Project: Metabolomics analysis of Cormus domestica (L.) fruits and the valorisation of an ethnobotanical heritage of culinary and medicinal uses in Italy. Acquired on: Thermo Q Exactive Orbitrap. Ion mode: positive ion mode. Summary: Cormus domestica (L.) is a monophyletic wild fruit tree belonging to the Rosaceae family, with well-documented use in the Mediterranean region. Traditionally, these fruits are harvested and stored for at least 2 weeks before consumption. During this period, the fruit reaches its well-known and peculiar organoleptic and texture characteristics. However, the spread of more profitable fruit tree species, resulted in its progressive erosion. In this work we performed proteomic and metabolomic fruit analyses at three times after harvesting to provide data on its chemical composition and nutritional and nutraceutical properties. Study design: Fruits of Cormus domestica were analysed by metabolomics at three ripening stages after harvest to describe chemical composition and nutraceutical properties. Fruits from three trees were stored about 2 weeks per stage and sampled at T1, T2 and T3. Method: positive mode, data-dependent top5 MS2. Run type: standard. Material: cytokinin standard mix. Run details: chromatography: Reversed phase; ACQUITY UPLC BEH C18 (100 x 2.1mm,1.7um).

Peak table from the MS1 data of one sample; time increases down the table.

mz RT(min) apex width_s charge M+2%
258.1700 4.42 1.9e5 28 - -
157.0498 4.42 1.8e5 30 - -
249.0455 4.42 1.3e5 18 - -
192.9796 4.42 1.3e5 11 - -
188.1644 4.43 1.7e5 33 - -
185.0813 4.43 1.3e5 8 - -
135.1167 4.45 1.5e5 39 - -
414.2694 4.45 1.4e5 29 - -
227.2004 4.45 1.4e5 4 - -
235.1691 4.45 1.3e5 11 - -
184.9888 4.45 1.2e5 10 - -
215.0886 4.45 1.1e5 16 - -
127.0753 4.46 7.0e5 105 - -
155.0676 4.46 2.8e5 56 - -
220.1694 4.46 2.3e5 7 - -
333.1520 4.46 1.9e5 6 - -
164.0341 4.46 1.9e5 9 - -
149.0960 4.46 1.9e5 73 - -
237.2212 4.46 1.7e5 20 - -
281.2474 4.46 1.4e5 8 - -
150.1276 4.47 5.8e5 29 - -
159.0287 4.47 1.3e5 25 - -
229.1045 4.49 1.9e5 32 - -
252.9737 4.49 1.1e5 7 - -
128.1069 4.50 3.2e5 16 - -
199.1328 4.50 1.4e5 20 - -
200.0931 4.51 1.6e5 23 - -
205.0833 4.53 5.3e5 24 - -
228.1593 4.53 3.3e5 25 - -
98.9612 4.53 1.5e5 55 - -
109.9586 4.53 1.0e5 4 - -
143.0337 4.54 8.9e5 6 - -
183.1018 4.54 8.3e5 118 - -
195.0988 4.54 6.6e5 43 - -
232.1906 4.54 3.2e5 24 - -
241.1043 4.54 2.5e5 52 - -
176.1432 4.54 2.3e5 12 - -
177.9924 4.55 1.7e5 34 - -
165.0912 4.57 4.2e5 11 - -
223.0729 4.57 3.9e5 18 - -
168.1099 4.57 2.0e5 16 - -
185.1173 4.58 1.6e6 19 1 -
312.1652 4.58 1.7e5 4 - -
204.1230 4.58 1.5e5 12 - -
129.9595 4.58 1.2e5 7 - -
121.1011 4.60 6.9e5 20 - -
193.1434 4.60 4.5e5 16 - -
105.0698 4.60 2.6e5 29 - -
164.0341 4.60 1.6e5 17 - -
96.9533 4.60 1.6e5 55 - -
107.9715 4.60 1.5e5 12 - -
192.9796 4.60 1.5e5 10 - -
107.0491 4.60 1.3e5 6 - -
227.2004 4.60 1.3e5 7 - -
139.1116 4.61 1.2e6 21 - -
120.9945 4.61 1.5e5 28 - -
113.0708 4.61 1.2e5 7 - -
143.0337 4.62 8.1e5 6 - -
230.1750 4.62 7.1e5 20 - -
214.1800 4.62 6.5e5 21 - -
225.0885 4.62 5.0e5 20 - -
127.0501 4.62 2.2e5 188 - -
176.9884 4.62 1.7e5 30 - -
93.0698 4.62 1.4e5 22 - -
141.0714 4.62 1.3e5 7 - -
205.0566 4.62 1.2e5 9 - -
133.1011 4.64 5.1e5 21 - -
317.1207 4.64 3.7e5 7 - -
271.0853 4.64 2.4e5 18 - -
167.0494 4.64 1.2e5 3 - -
158.0811 4.65 1.3e5 11 - -
199.0940 4.66 3.1e5 24 - -
88.0837 4.66 2.3e5 224 - -
160.0755 4.66 2.1e5 90 - -
163.0755 4.66 1.5e5 21 - -
245.1358 4.66 1.4e5 8 - -
150.9514 4.66 1.3e5 7 - -
240.1804 4.66 1.3e5 7 - -
201.0727 4.66 1.3e5 8 - -
235.1692 4.66 1.2e5 11 - -
416.2125 4.68 1.6e6 4 1 -
407.1886 4.68 1.3e6 3 - -
402.2333 4.68 1.2e6 3 - -
238.2011 4.68 3.8e5 19 - -
385.2067 4.68 2.4e5 3 - -
272.1856 4.69 2.4e5 30 - -
147.0440 4.69 1.8e5 42 - -
190.9793 4.69 1.4e5 22 - -
100.9583 4.69 1.3e5 17 - -
164.1433 4.70 2.7e5 42 - -
179.1068 4.72 1.7e5 82 - -
180.1021 4.72 1.3e5 18 - -
195.1129 4.72 1.2e5 7 - -
216.0881 4.73 1.9e5 3 - -
249.0455 4.73 1.6e5 14 - -
284.2947 4.73 1.3e5 7 - -
159.0287 4.73 1.2e5 17 - -
244.1543 4.76 3.0e5 20 - -
199.0966 4.76 1.9e5 3 - -
139.0753 4.77 9.6e5 32 - -
243.1203 4.77 3.9e5 11 - -
211.0574 4.77 2.2e5 5 - -
221.0783 4.79 3.3e5 23 - -
271.1151 4.79 2.5e5 60 - -
221.1382 4.79 1.6e5 7 - -
143.0337 4.80 8.4e5 10 - -
116.1069 4.80 4.9e5 82 - -
334.2224 4.80 2.7e5 4 - -
167.0494 4.80 1.6e5 11 - -
281.2475 4.80 1.5e5 23 - -
160.9899 4.80 1.4e5 17 - -
205.0567 4.80 1.3e5 11 - -
129.9595 4.80 1.1e5 5 - -
165.0912 4.81 2.7e5 6 - -
215.1640 4.81 1.4e5 12 - -
265.2525 4.81 1.1e5 6 - -
181.0831 4.83 1.1e6 47 - -
120.0555 4.83 1.3e5 5 - -
185.1535 4.83 1.3e5 8 - -
159.1015 4.84 2.2e5 110 - -
213.0730 4.84 1.9e5 50 - -
153.0072 4.84 1.6e5 15 - -
262.1649 4.85 3.8e5 14 - -
235.0939 4.85 2.7e5 24 - -
414.2695 4.85 1.3e5 8 - -
119.9868 4.87 4.5e5 215 - -
227.0887 4.87 2.1e5 36 - -
167.0704 4.87 1.3e5 9 - -
120.9946 4.87 1.3e5 6 - -
246.1331 4.88 3.1e5 16 - -
237.2211 4.88 1.6e5 11 - -
260.1856 4.88 1.4e5 14 - -
144.9816 4.91 2.9e5 24 - -
234.1335 4.91 2.1e5 13 - -
220.9344 4.91 1.4e5 15 - -
169.0497 4.91 1.3e5 9 - -
274.2012 4.92 2.5e5 21 - -
211.1330 4.92 2.1e5 16 - -
172.9878 4.92 1.6e5 42 - -
160.1331 4.92 1.4e5 3 - -
141.0714 4.92 1.3e5 5 - -
432.2802 4.94 1.6e6 3 - -
437.2356 4.94 1.4e6 3 - -
451.2148 4.94 1.2e6 3 - -
446.2595 4.94 1.1e6 3 - -
111.1168 4.94 3.2e5 35 - -
145.0858 4.94 1.4e5 23 - -
139.9878 4.94 1.4e5 8 - -
166.0864 4.94 1.3e5 11 - -
235.2055 4.94 1.1e5 5 - -
460.2387 4.95 1.3e6 3 - -
223.0938 4.95 8.1e5 106 - -
251.0889 4.96 5.1e5 16 - -
183.0624 4.96 4.3e5 51 - -
274.1648 4.96 4.0e5 14 - -
361.1469 4.96 3.1e5 3 - -
229.1072 4.96 2.1e5 12 - -
162.0760 4.96 1.6e5 31 - -
201.1126 4.96 1.4e5 7 - -
187.0969 4.98 2.0e5 65 - -
152.1069 4.98 1.3e5 6 - -
188.1280 4.99 1.6e6 3 - -
181.0286 4.99 9.6e5 335 - -
142.1226 4.99 5.8e5 3 - -
202.1436 4.99 5.3e5 5 - -
197.1648 4.99 2.1e5 10 - -
239.1614 4.99 1.8e5 53 - -
227.2003 4.99 1.4e5 23 - -
181.0019 5.00 3.3e5 130 - -
185.2012 5.00 2.2e5 6 - -
137.0658 5.00 1.2e5 7 - -
258.0455 5.02 4.6e5 11 - -
181.0468 5.02 2.6e5 9 - -
241.0785 5.02 1.8e5 6 - -
236.1246 5.02 1.7e5 4 - -
81.0334 5.02 1.4e5 11 - -
303.0387 5.03 9.1e5 11 - -
243.0722 5.03 8.5e5 11 - -
421.1314 5.03 2.0e5 9 - -
241.2160 5.03 1.6e5 63 - -
143.0336 5.04 7.4e5 4 - -
241.0581 5.04 4.7e5 10 - -
319.0111 5.04 2.8e5 9 - -
165.0913 5.04 2.3e5 16 - -
241.0847 5.04 2.0e5 9 - -
157.1698 5.04 1.8e5 7 - -
159.0719 5.04 1.7e5 5 - -
241.0811 5.06 4.6e5 10 - -
221.1144 5.06 1.8e5 24 - -
119.9796 5.06 1.7e5 95 - -
287.0613 5.06 1.6e5 7 - -
427.4330 5.06 1.5e5 6 - -
172.1695 5.06 1.4e5 18 - -
179.0549 5.06 1.3e5 4 - -
350.0293 5.07 2.2e5 8 - -
157.0177 5.07 1.3e5 7 - -
198.1276 5.08 5.7e5 10 - -
167.0582 5.08 1.6e5 23 - -
160.9899 5.08 1.6e5 35 - -
309.0556 5.10 4.6e5 11 - -
347.1312 5.10 4.5e5 11 - -
248.1128 5.10 3.6e5 10 - -
259.0403 5.10 3.5e5 10 - -
459.1470 5.10 3.1e5 8 - -
327.0051 5.10 2.2e5 8 - -
119.9807 5.10 1.8e5 156 - -
169.0497 5.10 1.7e5 9 - -
237.2211 5.10 1.6e5 24 - -
160.1330 5.10 1.6e5 10 - -
125.9861 5.11 1.3e6 52 - -
250.1284 5.11 2.9e5 11 - -
157.0494 5.11 1.5e5 28 - -
199.0111 5.11 1.3e5 5 - -
259.1517 5.12 3.3e5 11 - -
104.1069 5.12 1.5e5 6 - -
130.9235 5.12 1.3e5 5 - -
229.1410 5.14 2.1e5 12 - -
107.9715 5.14 1.6e5 8 - -
284.2948 5.14 1.6e5 12 - -
283.1518 5.14 1.4e5 13 - -
199.1323 5.14 1.2e5 6 - -
179.1043 5.15 2.0e5 14 - -
257.2474 5.15 1.3e5 10 - -
495.2410 5.17 1.5e6 2 - -
476.3064 5.17 1.3e6 3 - -
490.2856 5.17 1.2e6 2 - -
481.2618 5.17 1.2e6 3 - -
143.0337 5.17 8.8e5 12 - -
190.9793 5.17 1.4e5 14 - -
504.2649 5.18 1.4e6 3 - -
211.1310 5.21 2.2e5 22 - -
137.0249 5.21 2.1e5 250 - -
224.1279 5.21 1.7e5 38 - -
81.0334 5.21 1.4e5 10 - -
311.1465 5.21 1.4e5 5 - -
122.0811 5.21 1.3e5 4 - -
166.0863 5.21 1.3e5 8 - -
235.1692 5.21 1.3e5 11 - -
113.0960 5.22 2.6e5 83 - -
281.2474 5.22 1.5e5 26 - -
194.1148 5.23 5.4e5 11 - -
243.1201 5.23 5.1e5 20 - -
141.9511 5.23 3.0e5 471 - -
142.0862 5.23 1.6e5 15 - -
185.1535 5.23 1.2e5 8 - -
172.1330 5.25 1.1e6 15 - -
106.9636 5.25 1.5e5 14 - -
184.1331 5.25 1.1e5 5 - -
195.0655 5.26 1.9e5 7 - -
202.1800 5.26 1.5e5 8 - -
208.1333 5.26 1.3e5 5 - -
182.1903 5.27 5.6e5 7 - -
164.1433 5.27 2.1e5 11 - -
172.9878 5.27 1.8e5 24 - -
371.1011 5.27 1.3e5 11 - -
223.0635 5.27 1.3e5 11 - -
312.2169 5.29 2.6e5 9 - -
111.0230 5.29 2.3e5 7 - -
299.1829 5.29 2.1e5 3 - -
215.1641 5.29 1.5e5 11 - -
107.0522 5.29 1.5e5 8 - -
246.1320 5.29 1.3e5 6 - -
203.1276 5.30 2.0e5 13 - -
285.1308 5.30 1.7e5 10 - -
98.9612 5.30 1.5e5 18 - -
189.1120 5.30 1.5e5 7 - -
113.0708 5.30 1.4e5 19 - -
141.0714 5.30 1.2e5 7 - -
265.1045 5.32 3.0e5 51 - -
157.0860 5.32 2.7e5 30 - -
147.0440 5.32 1.6e5 11 - -
143.0336 5.33 7.1e5 3 - -
100.9318 5.33 1.6e5 55 - -
269.0994 5.33 1.6e5 5 - -
137.0293 5.33 1.4e5 7 - -
414.2696 5.33 1.3e5 8 - -
202.1436 5.33 1.3e5 5 - -
125.9861 5.34 1.4e6 16 - -
149.9973 5.34 4.2e5 264 - -
157.1334 5.34 2.0e5 20 - -
118.9637 5.34 1.9e5 134 - -
199.0944 5.34 1.7e5 28 - -
244.1906 5.34 1.6e5 28 - -
175.0964 5.34 1.6e5 8 - -
288.9218 5.34 1.4e5 9 - -
197.0065 5.34 1.4e5 22 - -
173.9773 5.36 4.6e5 277 - -
194.0075 5.36 2.5e5 222 - -
157.0468 5.36 1.6e5 19 - -
539.2672 5.37 1.1e6 2 - -
520.3326 5.37 9.4e5 3 - -
525.2880 5.37 9.4e5 3 - -
185.1144 5.37 2.6e5 14 - -
553.2465 5.38 1.3e6 3 - -
548.2910 5.38 9.8e5 3 - -
288.1179 5.38 4.5e5 3 - -
181.1222 5.38 4.4e5 24 - -
171.1016 5.40 3.4e5 30 - -
135.0386 5.40 1.2e5 8 - -
130.1226 5.41 2.5e5 33 - -
122.0599 5.41 1.8e5 69 - -
227.0886 5.41 1.7e5 12 - -
186.1124 5.41 1.6e5 16 - -
116.9902 5.41 1.5e5 12 - -
221.1145 5.42 4.2e5 31 - -
142.1226 5.42 1.7e5 24 - -
172.9876 5.42 1.6e5 5 - -
168.1382 5.42 1.6e5 9 - -
216.1593 5.42 1.4e5 11 - -
88.9524 5.42 1.1e5 6 - -
195.0625 5.44 4.9e5 18 - -
139.9878 5.44 1.3e5 6 - -
251.1252 5.45 1.1e6 8 1 -
274.2012 5.45 3.1e5 15 - -
129.0181 5.45 1.6e5 8 - -
261.1890 5.46 2.6e5 11 - -
211.1324 5.46 2.0e5 27 - -
202.1436 5.46 1.5e5 12 - -
215.1640 5.46 1.4e5 6 - -
232.1542 5.48 8.5e5 18 - -
163.0753 5.48 7.2e5 14 - -
97.0647 5.48 4.9e5 12 - -
246.1699 5.48 3.6e5 13 - -
155.0702 5.48 3.2e5 44 - -
253.0835 5.48 2.1e5 14 - -
249.0454 5.48 1.5e5 31 - -
238.1128 5.49 5.4e5 9 - -
232.1694 5.49 3.0e5 3 - -
213.1457 5.51 3.4e5 12 - -
185.0571 5.51 1.9e5 8 - -
120.9945 5.51 1.5e5 68 - -
207.0990 5.52 1.6e6 12 1 -
201.1120 5.52 1.6e5 7 - -
143.0337 5.53 7.5e5 69 - -
172.1694 5.53 1.5e5 12 - -
214.9881 5.53 1.5e5 29 - -
104.0705 5.53 1.3e5 10 - -
253.1408 5.55 1.0e6 9 1 -
178.1589 5.55 3.7e5 7 - -
215.1274 5.55 3.4e5 3 - -
255.1202 5.55 2.9e5 18 - -
178.9636 5.55 1.6e5 26 - -
135.0387 5.55 1.4e5 6 - -
153.0425 5.55 1.1e5 6 - -
310.1310 5.56 9.7e5 2 - -
186.1852 5.56 3.6e5 11 - -
193.1195 5.56 2.2e5 7 - -
204.1593 5.56 2.0e5 11 - -
235.1692 5.56 1.8e5 16 - -
98.9612 5.56 1.4e5 27 - -
295.1151 5.56 1.2e5 9 - -
164.1433 5.57 2.0e5 7 - -
107.0282 5.57 1.8e5 187 - -
235.1302 5.57 1.6e5 6 - -
113.0708 5.57 1.3e5 10 - -
119.0603 5.60 1.7e5 17 - -
195.1380 5.60 1.4e5 15 - -
158.1175 5.60 1.3e5 8 - -
271.1515 5.61 4.4e5 20 - -
135.0231 5.61 3.9e5 334 - -
276.1805 5.61 2.5e5 4 - -
249.0454 5.61 1.6e5 10 - -
258.1700 5.61 1.4e5 6 - -
144.0324 5.61 1.4e5 8 - -
147.0440 5.61 1.4e5 9 - -
103.0753 5.63 1.1e6 106 - -
248.1491 5.63 2.3e5 4 - -
184.1331 5.63 1.3e5 19 - -
174.1487 5.64 7.1e5 8 - -
161.0596 5.64 5.2e5 24 - -
156.1382 5.64 2.7e5 11 - -
205.0568 5.64 1.7e5 44 - -
76.0392 5.64 1.5e5 24 - -
196.1305 5.66 6.8e5 7 - -
263.1253 5.66 4.4e5 10 - -
195.0651 5.66 2.7e5 10 - -
212.1643 5.66 2.4e5 3 - -
149.0960 5.66 1.6e5 11 - -
277.1410 5.66 1.5e5 8 - -
272.1854 5.66 1.5e5 7 - -
237.2211 5.66 1.3e5 7 - -
141.0714 5.66 1.3e5 6 - -
207.1590 5.67 1.3e6 11 1 -
252.2168 5.67 8.7e5 11 - -
165.0912 5.67 3.3e5 37 - -
251.0889 5.67 2.6e5 9 - -
131.1066 5.68 2.3e5 8 - -
246.1324 5.68 1.9e5 13 - -
133.0647 5.68 1.8e5 73 - -
141.0909 5.71 8.3e5 99 - -
183.0986 5.71 2.3e5 7 - -
224.1855 5.71 1.6e5 6 - -
157.0498 5.71 1.5e5 4 - -
149.0182 5.71 1.4e5 35 - -
332.1441 5.72 8.9e5 3 - -
192.9797 5.72 2.1e5 121 - -
149.0058 5.72 1.6e5 10 - -
129.0181 5.72 1.2e5 7 - -
271.1151 5.74 2.9e5 11 - -
201.1484 5.74 1.8e5 75 - -
